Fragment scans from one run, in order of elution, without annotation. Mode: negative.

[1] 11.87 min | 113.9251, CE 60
{"mz": [97.9299,113.9249], "int": [100,23]}

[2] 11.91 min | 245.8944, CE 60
{"mz": [61.9870], "int": [100]}

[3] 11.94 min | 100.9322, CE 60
{"mz": [100.9322,83.9295], "int": [100,7]}

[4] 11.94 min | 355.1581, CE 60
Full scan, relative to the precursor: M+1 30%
{"mz": [116.9272,99.9244,61.9869,115.9193,100.9321], "int": [100,93,39,20,6]}

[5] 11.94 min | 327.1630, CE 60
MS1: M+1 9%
{"mz": [115.9196,99.9246,100.9322,61.9868,116.9268,312.8879,89.0228,170.0910,276.3401,78.0585], "int": [100,69,45,45,17,13,13,10,9,9]}

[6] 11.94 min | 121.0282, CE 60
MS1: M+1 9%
{"mz": [61.9868,72.4288,85.3660,58.4476,115.5848,71.4531], "int": [100,17,15,15,14,14]}

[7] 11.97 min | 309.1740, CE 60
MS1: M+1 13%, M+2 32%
{"mz": [96.9587,79.9558,95.9509], "int": [100,40,17]}

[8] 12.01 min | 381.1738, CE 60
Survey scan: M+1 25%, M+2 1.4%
{"mz": [116.9272,99.9244,115.9194,100.9247,117.9274,100.9320], "int": [100,88,14,7,6,4]}

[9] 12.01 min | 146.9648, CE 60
{"mz": [61.9869], "int": [100]}

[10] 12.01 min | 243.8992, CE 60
{"mz": [61.9869], "int": [100]}

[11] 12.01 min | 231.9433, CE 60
{"mz": [61.9869], "int": [100]}

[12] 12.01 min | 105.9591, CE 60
{"mz": [105.9591,65.0130,86.9338,87.0248,74.8832,89.9408,57.8956,51.0053], "int": [100,7,3,3,2,2,2,2]}

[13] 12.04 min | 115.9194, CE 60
{"mz": [99.9244,115.9194,100.9245], "int": [100,13,9]}

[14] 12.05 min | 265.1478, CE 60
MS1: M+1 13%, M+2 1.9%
{"mz": [96.9587,79.9559,95.9509,116.9271], "int": [100,22,5,4]}

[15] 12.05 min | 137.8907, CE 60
{"mz": [99.9245,100.9246,93.0330,137.8906,101.9226], "int": [100,30,18,15,15]}

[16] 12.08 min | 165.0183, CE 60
{"mz": [66.0084,61.9869,89.9243,124.0905,153.9749], "int": [100,15,14,12,11]}

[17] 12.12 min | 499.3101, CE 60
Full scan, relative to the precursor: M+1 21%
{"mz": [96.9589,79.9559,102.9752,159.0605,91.0258,203.8336,63.0396], "int": [100,23,11,11,11,11,9]}

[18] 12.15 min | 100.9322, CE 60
{"mz": [99.9244,100.9246,100.9323,100.9597], "int": [100,9,9,3]}

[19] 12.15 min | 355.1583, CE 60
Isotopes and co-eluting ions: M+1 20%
{"mz": [99.9241,116.9271,61.9870,100.9253,99.9185], "int": [100,94,22,14,14]}

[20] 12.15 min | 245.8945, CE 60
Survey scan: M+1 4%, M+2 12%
{"mz": [61.9869], "int": [100]}

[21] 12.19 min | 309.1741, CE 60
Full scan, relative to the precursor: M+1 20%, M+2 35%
{"mz": [96.9588,79.9559,95.9511], "int": [100,38,20]}

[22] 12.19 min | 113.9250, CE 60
{"mz": [97.9299,113.9250], "int": [100,23]}

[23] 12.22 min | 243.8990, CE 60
{"mz": [61.9869], "int": [100]}

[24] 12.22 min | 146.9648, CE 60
{"mz": [61.9869], "int": [100]}

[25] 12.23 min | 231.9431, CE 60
{"mz": [61.9869], "int": [100]}

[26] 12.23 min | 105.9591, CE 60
{"mz": [105.9590,65.0131,55.9526,86.0725], "int": [100,4,1,1]}

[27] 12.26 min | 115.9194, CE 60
{"mz": [99.9244,115.9193,100.9245], "int": [100,13,9]}

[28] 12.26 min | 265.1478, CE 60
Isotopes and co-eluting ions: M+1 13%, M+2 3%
{"mz": [96.9587,79.9559,95.9507], "int": [100,16,5]}

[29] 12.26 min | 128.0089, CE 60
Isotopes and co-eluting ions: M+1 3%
{"mz": [92.3417,108.9817,99.9242,111.7683,57.1466,50.7236,62.5137,55.8878,54.1675], "int": [100,29,29,27,25,25,25,24,22]}

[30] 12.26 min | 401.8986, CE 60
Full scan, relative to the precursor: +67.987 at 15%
{"mz": [61.9869,92.3446,92.3394], "int": [100,7,4]}

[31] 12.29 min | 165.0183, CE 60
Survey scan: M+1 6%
{"mz": [66.0084,61.9868,151.1258,89.9244,60.0075], "int": [100,18,18,14,12]}

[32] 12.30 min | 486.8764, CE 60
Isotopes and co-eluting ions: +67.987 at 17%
{"mz": [92.3432,244.4740,432.9738,136.1379,84.2876,311.4419,82.1340,74.3101,118.6827,210.3179], "int": [100,65,62,62,60,58,58,57,56,55]}

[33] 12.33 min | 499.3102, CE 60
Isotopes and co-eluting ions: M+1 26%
{"mz": [96.9585,79.9560,241.8625,393.4451,329.7104,95.9507,50.9059], "int": [100,13,11,10,9,9,8]}

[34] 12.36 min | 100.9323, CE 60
{"mz": [100.9322,83.9294], "int": [100,11]}

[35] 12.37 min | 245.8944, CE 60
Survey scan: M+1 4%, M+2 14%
{"mz": [61.9869], "int": [100]}

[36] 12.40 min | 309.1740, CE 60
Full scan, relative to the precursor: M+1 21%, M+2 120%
{"mz": [96.9587,79.9558,95.9508], "int": [100,38,17]}

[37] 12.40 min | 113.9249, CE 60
{"mz": [97.9299,113.9249], "int": [100,23]}

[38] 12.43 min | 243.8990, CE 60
{"mz": [61.9869], "int": [100]}

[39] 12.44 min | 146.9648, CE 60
{"mz": [61.9869], "int": [100]}

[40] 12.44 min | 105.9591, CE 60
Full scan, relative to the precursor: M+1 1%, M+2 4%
{"mz": [105.9590,65.0131,92.3429,97.2093,50.5745,50.8632,59.7755,57.7185], "int": [100,2,2,1,1,1,1,1]}

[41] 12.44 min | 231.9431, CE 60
{"mz": [61.9869], "int": [100]}

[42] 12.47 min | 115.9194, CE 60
{"mz": [99.9244,115.9193,100.9244], "int": [100,13,8]}

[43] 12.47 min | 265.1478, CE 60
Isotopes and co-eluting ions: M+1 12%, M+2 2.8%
{"mz": [96.9587,79.9558,95.9509], "int": [100,20,4]}

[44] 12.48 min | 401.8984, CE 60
{"mz": [61.9869], "int": [100]}

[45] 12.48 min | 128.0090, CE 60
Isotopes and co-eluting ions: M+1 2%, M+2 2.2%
{"mz": [84.3504,90.3833,99.9242,55.4076,52.7195,77.9323,108.8278,98.2122,65.8528,77.8350], "int": [100,99,99,95,86,84,83,83,83,82]}

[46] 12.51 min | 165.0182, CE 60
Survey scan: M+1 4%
{"mz": [66.0083,92.3412,61.9868,88.1648,100.6265,101.1469,55.1338], "int": [100,39,11,9,8,8,7]}

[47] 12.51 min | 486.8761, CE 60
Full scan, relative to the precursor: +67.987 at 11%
{"mz": [92.3447,92.3398,455.8512,87.7332,138.0859,89.3285,96.3747,265.4370], "int": [100,76,72,60,59,57,55,54]}

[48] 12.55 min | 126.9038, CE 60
{"mz": [126.9038,114.0762,70.3120,58.4297,51.5057,54.1864,64.2058], "int": [100,2,2,2,2,2,2]}

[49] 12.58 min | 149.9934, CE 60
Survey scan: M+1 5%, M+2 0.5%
{"mz": [61.9870,54.0547,91.3104,52.4600,83.8153,103.7639,50.2195,75.6616], "int": [100,62,54,52,52,50,47,45]}

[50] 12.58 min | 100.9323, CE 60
{"mz": [99.9244,100.9245,100.9321,100.9595], "int": [100,9,7,6]}

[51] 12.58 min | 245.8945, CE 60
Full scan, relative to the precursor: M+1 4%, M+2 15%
{"mz": [61.9869], "int": [100]}

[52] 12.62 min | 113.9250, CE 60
{"mz": [97.9299,113.9249], "int": [100,25]}

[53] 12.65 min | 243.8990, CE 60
{"mz": [61.9869], "int": [100]}

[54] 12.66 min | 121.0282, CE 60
{"mz": [61.9870,115.2840,78.2048,118.1119,55.4713,72.6049,83.3482,82.2478,64.2317], "int": [100,67,65,63,55,54,53,52,51]}

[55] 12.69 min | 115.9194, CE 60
{"mz": [99.9244,115.9194,100.9244], "int": [100,12,9]}

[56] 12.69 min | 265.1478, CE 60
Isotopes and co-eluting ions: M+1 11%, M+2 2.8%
{"mz": [96.9587,79.9559,95.9507,99.9246], "int": [100,20,5,4]}

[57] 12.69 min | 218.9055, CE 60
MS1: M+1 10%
{"mz": [65.9970,115.9197,61.9869,64.0052,57.0808], "int": [100,37,36,23,16]}

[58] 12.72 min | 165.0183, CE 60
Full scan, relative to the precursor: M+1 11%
{"mz": [66.0082,92.3435,89.9240,162.1508,51.1095,106.6577], "int": [100,20,13,9,8,8]}

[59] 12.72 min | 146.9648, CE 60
{"mz": [61.9869], "int": [100]}

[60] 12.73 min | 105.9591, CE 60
{"mz": [105.9590,65.0131,92.3408,92.3462,54.4026,101.6603,64.0052], "int": [100,6,2,1,1,1,1]}

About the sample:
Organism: Rattus norvegicus
Mass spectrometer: Thermo Q Exactive Orbitrap
Time: 2 weeks
Material: feces
Health: CCl4-induced liver fibrosis
Treatment: Rhododendron molle extract
This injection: chromatography: Reversed phase; ACQUITY UPLC HSS T3 (100 x 2.1mm, 1.8um)
Project: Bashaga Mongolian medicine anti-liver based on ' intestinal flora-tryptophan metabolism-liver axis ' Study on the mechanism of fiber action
